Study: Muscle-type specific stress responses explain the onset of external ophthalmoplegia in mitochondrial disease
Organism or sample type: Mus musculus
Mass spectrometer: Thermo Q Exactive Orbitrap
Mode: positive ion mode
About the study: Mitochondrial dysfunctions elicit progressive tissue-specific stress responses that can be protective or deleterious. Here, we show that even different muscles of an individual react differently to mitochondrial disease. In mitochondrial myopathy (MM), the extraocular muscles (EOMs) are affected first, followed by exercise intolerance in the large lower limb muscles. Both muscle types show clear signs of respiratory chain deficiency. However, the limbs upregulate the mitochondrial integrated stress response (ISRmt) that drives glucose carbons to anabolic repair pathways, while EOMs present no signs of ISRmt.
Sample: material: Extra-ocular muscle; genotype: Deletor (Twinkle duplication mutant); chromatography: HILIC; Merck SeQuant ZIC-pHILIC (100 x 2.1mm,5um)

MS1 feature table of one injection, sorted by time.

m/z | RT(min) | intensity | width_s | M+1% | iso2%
143.107 | 2.93 | 1.1e6 | 23 | - | -
154.081 | 2.93 | 9.3e5 | 6 | - | -
85.065 | 2.93 | 9.1e5 | 29 | - | -
296.170 | 2.93 | 8.8e5 | 8 | - | -
124.087 | 2.93 | 8.2e5 | 15 | - | -
217.155 | 2.93 | 8.1e5 | 7 | - | -
211.096 | 2.93 | 7.8e5 | 30 | - | -
72.081 | 2.93 | 6.7e5 | 38 | - | -
185.128 | 2.93 | 6.0e5 | 17 | - | -
134.073 | 2.93 | 5.6e5 | 7 | - | -
278.232 | 2.93 | 5.1e5 | 7 | - | -
208.097 | 2.93 | 4.7e5 | 7 | - | -
154.123 | 2.93 | 4.2e5 | 15 | - | -
264.144 | 2.93 | 3.9e5 | 19 | - | -
222.112 | 2.93 | 3.5e5 | 26 | - | -
193.157 | 2.95 | 2.3e6 | 7 | - | -
358.207 | 2.95 | 2.2e6 | 6 | - | -
290.232 | 2.95 | 1.9e6 | 6 | - | -
356.183 | 2.95 | 1.5e6 | 9 | - | -
240.180 | 2.95 | 8.4e5 | 17 | - | -
316.248 | 2.95 | 7.4e5 | 8 | - | -
182.081 | 2.95 | 6.6e5 | 22 | - | -
222.133 | 2.95 | 6.6e5 | 26 | - | -
236.149 | 2.95 | 5.1e5 | 9 | - | -
318.227 | 2.95 | 4.6e5 | 9 | - | -
170.081 | 2.95 | 4.6e5 | 17 | - | -
138.128 | 2.95 | 4.5e5 | 9 | - | -
168.138 | 2.95 | 3.9e5 | 10 | - | -
162.112 | 2.95 | 3.9e5 | 19 | - | -
229.155 | 2.97 | 2.1e6 | 6 | - | -
177.112 | 2.97 | 2.0e6 | 7 | - | -
166.086 | 2.97 | 1.9e6 | 7 | - | -
160.133 | 2.97 | 1.7e6 | 7 | - | -
153.091 | 2.97 | 1.7e6 | 8 | - | -
142.086 | 2.97 | 1.6e6 | 7 | - | -
203.139 | 2.97 | 1.6e6 | 6 | - | -
207.123 | 2.97 | 1.5e6 | 7 | - | -
59.049 | 2.97 | 1.5e6 | 6 | - | -
123.080 | 2.97 | 1.3e6 | 7 | - | -
144.102 | 2.97 | 1.3e6 | 22 | - | -
95.085 | 2.97 | 1.2e6 | 14 | - | -
548.201 | 2.97 | 1.2e6 | 6 | - | -
235.118 | 2.97 | 1.2e6 | 13 | - | -
168.102 | 2.97 | 1.1e6 | 15 | - | -
224.149 | 2.97 | 1.1e6 | 20 | - | -
200.128 | 2.97 | 1.1e6 | 9 | - | -
116.107 | 2.97 | 1.0e6 | 27 | - | -
197.081 | 2.97 | 8.2e5 | 15 | - | -
131.070 | 2.97 | 8.1e5 | 36 | - | -
201.123 | 2.97 | 8.0e5 | 5 | - | -
247.118 | 2.97 | 7.9e5 | 10 | - | -
210.089 | 2.97 | 7.2e5 | 5 | - | -
238.128 | 2.97 | 7.2e5 | 6 | - | -
125.096 | 2.97 | 7.0e5 | 36 | - | -
185.092 | 2.97 | 6.7e5 | 7 | - | -
206.085 | 2.97 | 6.5e5 | 5 | - | -
143.070 | 2.97 | 6.2e5 | 28 | - | -
154.086 | 2.97 | 6.1e5 | 6 | - | -
248.222 | 2.97 | 5.7e5 | 15 | - | -
205.107 | 2.97 | 5.5e5 | 20 | - | -
184.097 | 2.97 | 5.2e5 | 8 | - | -
183.065 | 2.97 | 4.7e5 | 6 | - | -
129.055 | 2.97 | 4.4e5 | 15 | - | -
294.154 | 2.97 | 4.3e5 | 9 | - | -
178.086 | 2.97 | 4.3e5 | 10 | - | -
250.128 | 2.97 | 4.2e5 | 8 | - | -
186.185 | 2.97 | 4.1e5 | 13 | - | -
378.071 | 2.97 | 3.8e5 | 7 | - | -
206.139 | 2.97 | 3.3e5 | 15 | - | -
180.065 | 2.97 | 3.0e5 | 9 | - | -
186.112 | 2.98 | 2.3e6 | 14 | - | -
174.112 | 2.98 | 2.2e6 | 15 | - | -
137.060 | 2.98 | 1.7e6 | 7 | - | -
152.128 | 2.98 | 1.6e6 | 7 | - | -
156.102 | 2.98 | 1.4e6 | 20 | - | -
215.139 | 2.98 | 1.4e6 | 7 | - | -
81.070 | 2.98 | 1.3e6 | 8 | - | -
124.076 | 2.98 | 1.3e6 | 16 | - | -
196.097 | 2.98 | 1.1e6 | 21 | - | -
184.133 | 2.98 | 1.0e6 | 27 | - | -
215.091 | 2.98 | 9.6e5 | 8 | - | -
145.086 | 2.98 | 9.4e5 | 10 | - | -
251.149 | 2.98 | 9.0e5 | 17 | - | -
152.071 | 2.98 | 8.6e5 | 8 | - | -
182.118 | 2.98 | 8.6e5 | 14 | - | -
172.097 | 2.98 | 7.7e5 | 12 | - | -
366.167 | 2.98 | 7.2e5 | 5 | - | -
328.152 | 2.98 | 5.8e5 | 6 | - | -
440.204 | 2.98 | 5.6e5 | 5 | - | -
280.139 | 2.98 | 5.4e5 | 7 | - | -
128.071 | 2.98 | 5.2e5 | 24 | - | -
198.112 | 2.98 | 5.2e5 | 24 | - | -
304.212 | 2.98 | 4.9e5 | 12 | - | -
192.123 | 2.98 | 4.7e5 | 7 | - | -
109.065 | 2.98 | 4.6e5 | 9 | - | -
286.201 | 2.98 | 4.1e5 | 12 | - | -
192.180 | 2.98 | 4.1e5 | 5 | - | -
71.049 | 2.98 | 3.7e5 | 15 | - | -
147.065 | 2.98 | 3.0e5 | 13 | - | -
205.143 | 2.98 | 3.0e5 | 21 | - | -
